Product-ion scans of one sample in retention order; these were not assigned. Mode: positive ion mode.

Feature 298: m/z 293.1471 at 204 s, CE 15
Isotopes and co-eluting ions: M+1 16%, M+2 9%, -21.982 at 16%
115.055	24
120.974	27
133.981	48
134.989	29
135.982	18
137.064	19
145.981	28
151.993	22
160.052	18
160.994	19
161.978	100
163.990	31
164.995	29
171.045	21
176.964	19
179.987	41
180.999	20
193.053	28
203.070	51
211.070	28
276.119	21
293.144	58

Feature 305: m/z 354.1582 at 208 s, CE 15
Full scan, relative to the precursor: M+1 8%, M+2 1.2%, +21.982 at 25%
110.974	53
112.991	71
116.060	53
117.074	51
121.103	73
124.007	75
128.072	53
133.103	73
135.045	80
144.102	90
161.091	86
168.097	57
172.005	73
173.061	79
176.963	55
201.987	92
210.258	65
211.137	61
218.046	78
273.159	100
313.006	53
343.050	61

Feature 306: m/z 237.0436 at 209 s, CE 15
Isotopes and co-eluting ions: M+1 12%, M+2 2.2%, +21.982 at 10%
117.035	28
119.968	56
121.076	26
132.903	100
133.914	43
138.023	21
144.057	25
148.037	28
149.907	81
150.917	28
156.888	28
157.103	29
165.067	22
167.039	28
167.918	50
177.922	22
178.996	37
195.908	33
196.989	30
202.085	25
207.071	22
220.170	59

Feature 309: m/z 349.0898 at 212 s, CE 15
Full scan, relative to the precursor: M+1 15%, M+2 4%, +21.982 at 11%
119.069	19
123.115	20
131.035	19
148.003	39
164.993	18
171.015	29
181.050	24
182.060	20
184.007	78
186.022	24
186.991	43
186.995	45
191.005	19
202.020	100
220.027	20
220.034	18
239.052	18
250.012	18
252.182	21
262.122	24
265.979	27
312.744	19

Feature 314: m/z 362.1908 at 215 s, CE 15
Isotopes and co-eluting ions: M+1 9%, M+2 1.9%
129.073	77
139.958	83
180.102	100
188.821	78
202.015	63
203.955	88
208.041	63
212.016	65
222.807	66
225.081	100
228.112	74
230.180	89
233.737	57
269.073	75
270.066	54
273.895	82
274.892	72
316.349	82
319.828	71
323.077	94
328.212	100
362.190	83

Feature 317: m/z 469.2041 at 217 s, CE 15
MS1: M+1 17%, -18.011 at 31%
129.073	15
148.990	16
169.052	23
224.131	12
233.992	12
247.154	13
259.128	16
262.890	14
277.171	16
289.118	15
293.173	23
294.174	13
295.126	16
295.153	44
295.186	100
296.192	16
325.171	15
335.408	16
357.169	13
370.136	15
375.184	15
415.085	13

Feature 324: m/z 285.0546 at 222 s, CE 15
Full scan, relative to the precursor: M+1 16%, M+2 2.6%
115.057	41
131.051	31
137.025	35
143.019	75
147.997	19
166.933	19
168.017	32
170.017	19
173.027	28
178.059	20
182.053	23
187.063	23
193.917	22
198.023	55
199.145	19
200.037	32
209.873	100
211.869	23
216.939	26
221.106	19
241.068	23
267.854	25

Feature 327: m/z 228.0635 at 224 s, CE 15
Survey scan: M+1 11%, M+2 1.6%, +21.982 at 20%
103.070	9
115.056	8
119.036	8
130.068	11
133.902	8
134.974	12
148.006	10
155.016	12
155.037	17
157.981	10
159.998	28
161.000	6
167.087	8
168.112	7
178.011	9
187.009	100
188.010	25
189.092	11
190.872	9
223.255	14

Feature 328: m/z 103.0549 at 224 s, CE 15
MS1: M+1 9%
102.048	20
103.055	100

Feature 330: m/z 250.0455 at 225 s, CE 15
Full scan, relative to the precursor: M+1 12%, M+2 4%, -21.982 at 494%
130.907	18
132.904	77
133.100	31
133.903	21
133.912	30
149.905	89
149.909	100
150.036	17
150.904	21
151.904	18
152.924	30
157.077	17
165.073	27
167.916	16
171.117	17
174.018	26
181.000	20
190.928	32
191.037	19
191.928	16
217.056	32
250.043	25

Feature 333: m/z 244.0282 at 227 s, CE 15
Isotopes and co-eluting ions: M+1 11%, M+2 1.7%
117.058	42
120.932	50
128.065	62
132.923	65
134.917	45
135.065	65
142.073	43
148.077	88
160.083	67
161.968	42
166.916	77
170.063	40
172.091	100
173.109	42
180.024	40
183.033	47
184.878	48
185.097	67
189.103	42
206.851	50
215.074	52
235.098	42

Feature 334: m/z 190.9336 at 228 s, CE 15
104.956	34
105.072	100
110.975	37
111.012	47
119.017	32
119.048	42
119.084	34
131.085	59
133.102	74
135.096	39
138.064	34
142.013	42
145.066	42
150.137	31
150.912	42
160.083	27
161.096	53
178.074	53
178.876	29

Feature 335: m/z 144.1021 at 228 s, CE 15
127.055	40
144.103	100

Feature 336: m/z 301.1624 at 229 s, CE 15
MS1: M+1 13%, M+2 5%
109.023	7
117.070	11
120.083	6
131.050	14
149.971	6
152.006	9
153.068	10
157.991	6
159.028	13
170.107	6
176.983	10
180.104	23
197.990	10
199.150	6
212.096	7
218.115	9
235.065	9
237.075	6
247.151	9
257.039	12
275.046	8
301.164	100

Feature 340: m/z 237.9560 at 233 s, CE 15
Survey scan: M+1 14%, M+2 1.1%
108.080	55
111.962	64
120.020	56
121.035	63
123.066	39
129.057	53
133.101	41
136.989	55
147.965	52
154.939	48
162.012	100
163.077	39
167.086	63
168.993	36
176.986	63
190.063	36
192.050	63
194.926	39
194.997	42
200.956	41
212.078	41
224.120	56

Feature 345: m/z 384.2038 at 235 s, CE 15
108.044	9
125.976	8
144.081	8
153.060	8
167.034	8
180.106	8
191.145	9
195.863	7
201.027	8
209.115	20
238.860	21
239.093	10
249.807	14
264.103	7
290.031	17
303.875	8
332.116	9
337.200	12
363.079	7
380.885	10
381.989	7
384.208	100

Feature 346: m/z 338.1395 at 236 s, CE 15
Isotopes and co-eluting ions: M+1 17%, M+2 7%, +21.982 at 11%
126.953	27
130.966	26
147.012	49
166.037	31
178.079	25
190.829	21
191.017	36
193.017	26
195.999	33
205.950	24
208.966	23
232.002	45
237.096	35
239.039	21
243.090	28
253.028	27
262.136	24
265.018	26
270.283	23
281.068	27
315.117	33
338.138	100

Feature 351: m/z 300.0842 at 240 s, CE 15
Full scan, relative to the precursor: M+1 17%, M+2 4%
127.055	39
139.054	48
144.911	45
155.088	40
167.073	100
167.091	48
170.059	56
172.971	49
182.097	55
183.092	70
197.084	64
199.123	85
200.187	43
212.098	97
215.031	45
227.115	41
227.123	71
228.101	41
240.091	54
243.108	43
255.114	58
256.101	49

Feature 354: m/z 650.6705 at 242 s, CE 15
141.067	47
149.060	49
164.055	46
220.095	49
277.020	62
281.043	45
292.901	71
298.988	62
306.888	62
344.168	75
347.030	62
382.137	62
453.925	75
477.473	51
481.997	46
488.859	52
569.162	45
624.995	89
626.331	83
630.325	60
641.009	52
650.663	100

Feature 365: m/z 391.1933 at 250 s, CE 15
116.058	9
118.002	10
143.879	11
144.986	12
145.994	11
149.023	36
156.989	8
159.004	11
167.053	11
213.088	16
215.103	100
228.084	9
229.075	11
251.102	27
254.931	11
273.105	23
331.112	56
347.146	9
351.031	13
373.125	53
379.779	23
391.189	9

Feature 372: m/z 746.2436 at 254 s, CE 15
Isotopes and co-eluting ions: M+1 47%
148.003	39
194.039	79
236.968	40
242.065	84
244.071	62
262.025	61
265.124	44
279.073	55
293.143	69
297.095	45
314.685	40
341.067	42
400.099	40
401.084	49
403.088	60
420.107	42
485.714	80
501.160	100
502.014	68
519.261	47
726.155	42
730.826	47

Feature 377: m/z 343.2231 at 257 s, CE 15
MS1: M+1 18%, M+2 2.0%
125.967	35
127.118	44
128.000	71
144.101	100
150.092	68
154.122	40
158.066	42
166.932	63
200.993	48
205.966	37
218.051	55
221.076	37
221.085	55
229.019	37
233.112	45
234.015	47
244.088	52
255.960	39
260.053	39
284.155	42
329.114	37
343.223	94

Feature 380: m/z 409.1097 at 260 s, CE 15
121.104	73
129.073	64
140.826	55
156.995	56
158.089	52
164.854	56
199.156	51
201.165	64
213.025	100
222.167	56
233.116	61
233.151	73
234.153	57
297.213	52
307.108	67
318.281	52
328.329	52
340.053	51
342.993	93
367.866	65
371.153	83
404.403	52

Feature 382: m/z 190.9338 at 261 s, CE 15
104.008	52
107.049	31
111.123	31
117.071	31
131.088	56
134.107	36
134.895	36
140.069	31
145.102	58
148.117	38
149.111	53
150.917	40
151.055	31
151.064	100
173.133	48
174.146	36

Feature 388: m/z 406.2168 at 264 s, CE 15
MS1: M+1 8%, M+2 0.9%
131.085	18
165.053	14
181.098	15
185.108	11
193.108	25
194.080	18
211.098	12
213.107	13
228.919	14
231.137	65
233.153	48
257.099	13
270.125	13
277.144	11
281.119	11
287.099	18
296.842	14
309.117	14
333.236	11
363.216	11
369.152	27
406.217	100

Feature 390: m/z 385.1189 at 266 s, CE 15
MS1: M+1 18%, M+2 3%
107.089	62
109.102	67
110.975	52
125.981	67
139.000	80
154.030	53
176.913	49
183.948	47
191.078	98
192.051	42
192.151	78
193.161	77
194.041	72
209.080	42
212.124	100
212.134	60
219.129	53
256.100	48
261.297	38
265.050	38
269.106	48
329.007	40

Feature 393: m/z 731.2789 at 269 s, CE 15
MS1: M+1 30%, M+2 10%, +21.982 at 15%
165.987	5
168.068	7
205.015	8
263.934	12
285.117	6
325.119	5
329.104	5
329.993	10
374.127	5
462.215	6
500.207	9
500.529	7
536.228	8
536.242	7
554.245	100
555.143	7
555.209	5
555.248	50
556.248	7
633.938	5
688.943	6
731.274	8

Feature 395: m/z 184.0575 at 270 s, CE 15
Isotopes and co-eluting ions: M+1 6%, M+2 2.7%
102.914	78
102.955	52
103.052	73
115.038	96
141.984	100
155.059	59
160.936	56

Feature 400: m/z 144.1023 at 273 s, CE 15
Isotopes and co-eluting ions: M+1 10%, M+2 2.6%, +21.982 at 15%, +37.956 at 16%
144.102	100

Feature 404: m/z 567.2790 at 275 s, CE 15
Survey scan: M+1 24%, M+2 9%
273.132	12
278.081	6
313.033	5
316.062	5
342.675	4
368.695	6
385.978	5
391.245	100
392.245	7
392.256	5
392.843	5
403.998	6
418.889	7
442.405	6
457.180	5
472.207	4
479.711	5
489.115	5
541.465	5
543.088	5
560.836	5
567.278	19

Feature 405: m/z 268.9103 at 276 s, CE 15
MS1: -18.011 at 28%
121.101	40
124.989	64
130.052	67
132.906	52
139.958	53
143.088	40
145.034	41
148.064	60
148.919	44
149.095	40
149.905	58
150.912	43
159.117	61
162.910	44
166.929	47
166.934	63
182.127	64
196.072	44
210.879	57
210.885	100
213.004	50
226.927	41

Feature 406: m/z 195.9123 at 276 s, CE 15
110.966	46
113.960	38
113.966	34
115.055	37
115.965	56
120.954	46
121.079	63
124.008	37
126.067	100
128.065	51
132.970	80
141.067	66
147.970	39
152.060	56
156.959	51
158.096	34
159.976	34
166.075	49
191.089	41

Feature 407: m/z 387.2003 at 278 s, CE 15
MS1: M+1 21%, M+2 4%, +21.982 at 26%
101.895	100
121.031	55
136.010	77
149.023	38
169.016	37
179.075	40
182.043	49
189.095	45
194.079	38
197.068	38
202.897	37
237.910	45
240.044	56
242.799	90
248.995	47
272.986	44
283.113	44
303.072	73
309.699	55
311.324	47
311.840	51
330.863	38

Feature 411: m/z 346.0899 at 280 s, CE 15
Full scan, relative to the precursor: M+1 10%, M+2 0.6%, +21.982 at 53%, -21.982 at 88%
121.076	57
136.120	61
149.909	92
159.119	68
161.060	52
168.096	72
169.065	50
169.100	100
171.040	54
171.114	59
187.032	70
226.901	65
248.832	57
250.953	68
251.854	52
252.878	68
261.933	54
265.193	98
273.107	59
295.931	57
324.836	54
341.735	89

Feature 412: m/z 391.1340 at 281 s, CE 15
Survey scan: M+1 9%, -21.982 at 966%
104.991	23
104.996	11
105.072	15
118.970	12
119.048	10
119.087	24
135.104	11
149.023	11
173.942	28
181.099	12
191.004	13
218.026	12
235.862	13
253.936	12
266.944	10
303.803	20
314.176	18
318.057	10
348.096	9
350.120	10
368.044	10
391.133	100

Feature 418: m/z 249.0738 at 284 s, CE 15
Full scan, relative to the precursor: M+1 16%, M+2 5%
107.048	9
119.050	10
132.904	25
133.902	14
145.067	7
149.908	100
150.905	7
150.916	32
161.060	15
166.932	7
167.075	10
167.918	61
173.058	11
177.094	7
177.124	9
179.068	13
185.927	7
190.935	17
191.932	7
203.107	30
224.989	9
249.075	11

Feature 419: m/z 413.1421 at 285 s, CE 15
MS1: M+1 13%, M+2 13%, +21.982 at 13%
164.072	57
184.120	72
202.095	63
206.000	63
222.017	67
226.109	93
228.091	61
231.111	78
237.080	57
248.952	61
251.310	85
262.128	93
270.006	70
270.035	74
286.784	61
292.085	100
301.142	57
302.154	54
340.404	78
356.089	61
364.323	78
395.159	85

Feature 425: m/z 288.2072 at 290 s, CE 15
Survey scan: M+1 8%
126.099	46
128.989	25
129.082	32
133.066	25
134.034	25
136.925	28
141.048	38
144.100	100
145.105	73
156.085	32
160.045	26
184.990	25
187.083	25
197.094	29
201.134	28
209.873	38
213.061	46
226.123	26
227.131	38
228.131	32
230.043	39
264.890	47

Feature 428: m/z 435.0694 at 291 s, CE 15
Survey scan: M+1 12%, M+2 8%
100.935	8
194.212	5
205.184	5
212.004	4
229.787	6
262.317	5
275.002	4
317.101	4
324.062	9
325.063	7
332.122	7
339.079	6
353.097	100
354.101	23
355.113	18
356.179	5
365.195	6
372.740	6
379.113	4
424.846	6
435.063	5
435.072	19

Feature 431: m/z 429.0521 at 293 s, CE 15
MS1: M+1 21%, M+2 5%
135.120	55
145.101	45
146.103	44
161.096	47
163.973	42
177.123	65
180.103	44
191.173	42
194.117	42
227.953	52
235.894	44
237.019	47
242.100	76
255.156	64
293.823	55
304.752	63
309.098	47
310.670	98
321.806	48
334.074	89
349.099	58
389.059	100

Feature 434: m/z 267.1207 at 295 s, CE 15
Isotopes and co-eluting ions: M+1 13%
100.064	11
103.054	16
127.045	9
132.904	11
133.027	10
133.073	10
145.812	15
151.886	14
155.106	10
156.890	11
157.102	9
162.887	20
163.060	12
165.149	10
166.932	10
169.923	11
190.060	12
193.100	11
208.065	14
208.906	11
225.957	10
267.121	100

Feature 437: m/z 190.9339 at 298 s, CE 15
110.976	41
117.069	46
121.067	66
135.039	39
142.965	100
149.006	34
151.054	44
162.055	59
178.075	46
185.026	46

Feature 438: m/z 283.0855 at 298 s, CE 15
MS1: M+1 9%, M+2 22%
110.976	60
120.976	46
123.054	55
124.941	45
129.067	41
133.991	58
144.105	93
155.076	51
164.064	70
164.922	82
171.060	43
193.052	46
195.099	46
197.080	58
197.999	58
209.870	82
209.877	100
225.104	57
227.128	53
231.018	45
234.998	76
245.824	55

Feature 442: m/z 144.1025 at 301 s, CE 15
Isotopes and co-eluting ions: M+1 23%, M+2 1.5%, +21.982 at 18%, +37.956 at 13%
128.062	35
129.053	17
137.089	28
144.101	100

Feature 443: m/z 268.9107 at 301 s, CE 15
103.055	48
109.065	50
117.070	74
147.082	67
148.922	50
149.905	67
150.993	48
160.994	100
167.086	56
171.083	65
175.074	55
188.015	74
189.071	47
190.944	47
192.909	58
194.073	89
197.058	47
204.905	44
212.873	68
245.122	50
251.106	94
255.225	65

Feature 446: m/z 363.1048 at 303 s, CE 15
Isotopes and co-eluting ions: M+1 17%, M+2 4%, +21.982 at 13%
112.848	50
133.008	70
161.818	55
167.919	61
175.999	53
185.958	48
197.253	48
199.024	59
214.932	80
216.037	53
223.219	48
226.842	67
227.083	52
236.895	100
241.148	50
249.840	53
298.288	52
301.958	59
324.879	50
346.810	58
350.374	48
363.105	53

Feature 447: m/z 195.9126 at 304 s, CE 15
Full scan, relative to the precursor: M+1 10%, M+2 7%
108.995	28
115.041	30
117.072	27
117.959	26
128.067	24
129.056	45
133.878	47
140.954	41
142.073	26
142.908	20
144.866	35
146.015	43
154.072	35
180.972	27
187.005	22
188.011	19
191.229	100

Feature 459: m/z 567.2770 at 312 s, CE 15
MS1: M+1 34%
391.245	100
392.250	33
393.253	3
567.279	22

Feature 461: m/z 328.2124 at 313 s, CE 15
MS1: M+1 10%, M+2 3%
125.094	14
147.048	16
153.074	15
198.059	16
198.126	13
205.903	20
209.874	100
210.870	18
211.151	17
225.987	16
227.882	78
229.092	13
232.830	14
234.928	28
238.074	12
240.848	12
245.894	30
249.838	19
250.827	13
277.202	13
303.948	17
306.227	13

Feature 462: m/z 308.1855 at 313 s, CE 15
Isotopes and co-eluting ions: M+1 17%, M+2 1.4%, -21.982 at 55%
154.067	6
157.900	3
181.081	4
184.093	3
192.868	11
194.036	4
207.880	5
208.887	3
209.874	100
210.878	12
210.884	4
211.870	5
225.073	4
227.885	21
228.877	3
243.067	4
244.112	4
245.898	4
246.857	5
250.900	25
258.836	3
268.910	9

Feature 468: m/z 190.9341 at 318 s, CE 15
109.960	35
110.071	28
117.070	33
128.066	33
133.024	35
133.077	72
139.054	37
145.064	67
148.076	100
151.005	72
155.016	48
163.033	33
174.131	26
175.983	35
184.067	30
189.069	54

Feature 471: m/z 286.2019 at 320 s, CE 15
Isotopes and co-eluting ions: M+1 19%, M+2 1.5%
110.098	32
140.900	34
142.075	42
144.099	58
144.104	47
152.045	34
158.993	32
166.024	35
167.944	30
170.944	39
176.964	76
180.923	35
188.012	67
197.066	38
199.080	30
203.859	33
209.872	77
210.878	48
253.864	35
261.988	45
265.167	37
286.205	100

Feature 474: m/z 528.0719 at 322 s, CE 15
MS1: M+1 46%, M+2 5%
179.090	33
211.030	33
213.974	42
276.820	100
279.068	44
291.164	38
325.053	62
333.815	42
338.138	48
341.890	38
351.120	36
353.159	33
354.047	46
354.054	45
354.063	40
355.189	42
372.173	45
392.449	48
423.031	47
446.874	44
450.793	45
494.294	52

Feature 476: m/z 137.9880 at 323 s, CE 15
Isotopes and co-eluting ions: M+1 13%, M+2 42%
117.988	41
118.023	50
118.086	100
122.875	65
124.093	44
129.008	62
132.145	59

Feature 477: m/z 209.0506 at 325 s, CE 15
100.960	12
107.051	34
109.074	13
115.059	16
120.958	19
121.954	14
122.969	16
128.063	24
132.906	100
134.009	14
134.893	18
134.940	19
139.965	17
149.905	49
151.895	19
151.905	43
152.998	16
153.004	21
153.025	22
165.067	21
169.924	36
189.933	12

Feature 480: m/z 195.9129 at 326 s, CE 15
115.966	46
120.952	47
120.956	72
121.096	51
134.062	39
135.083	76
138.068	46
138.961	100
154.991	43
156.976	49
156.981	73
178.076	73

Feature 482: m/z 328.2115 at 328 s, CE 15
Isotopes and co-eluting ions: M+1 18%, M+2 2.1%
116.956	14
117.026	12
144.104	16
145.817	11
159.119	13
173.953	12
173.966	13
201.851	14
209.874	100
210.875	21
211.876	11
216.846	12
227.883	23
227.899	12
228.883	19
240.903	11
258.167	11
263.907	18
270.141	15
309.277	11
313.674	11
328.216	63

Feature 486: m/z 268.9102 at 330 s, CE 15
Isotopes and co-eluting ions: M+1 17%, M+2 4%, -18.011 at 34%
115.054	29
131.052	49
133.903	32
139.864	32
143.091	32
150.912	36
151.905	51
166.937	100
167.921	68
168.957	32
172.911	56
187.072	92
187.144	29
198.933	76
202.999	32
203.792	36
216.275	58
226.125	32
227.112	34
230.958	41
231.883	47
262.848	34

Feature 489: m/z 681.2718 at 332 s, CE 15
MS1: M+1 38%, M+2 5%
119.011	8
203.053	6
361.074	100
362.073	7
362.081	7
681.271	42

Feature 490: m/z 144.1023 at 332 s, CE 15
123.501	81
144.103	100

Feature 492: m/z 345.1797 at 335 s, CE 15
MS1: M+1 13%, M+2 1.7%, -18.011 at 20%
110.979	21
112.923	31
151.823	31
170.101	38
180.872	23
181.066	25
190.072	23
190.977	36
196.933	34
198.009	23
218.893	37
223.008	22
227.095	21
228.956	23
240.099	57
273.168	40
279.327	30
305.149	26
306.178	29
327.169	100
334.074	27
343.127	35

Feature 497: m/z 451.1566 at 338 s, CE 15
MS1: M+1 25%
132.996	9
167.002	11
201.039	10
228.062	15
234.116	13
235.810	12
275.160	44
275.168	37
276.155	30
276.170	15
277.178	100
279.158	13
328.811	11
371.145	11
371.154	19
378.957	11
383.127	9
392.808	11
393.046	11
413.270	10
415.655	11
417.091	11

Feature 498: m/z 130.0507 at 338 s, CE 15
127.053	100

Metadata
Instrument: Waters SYNAPT G2-S
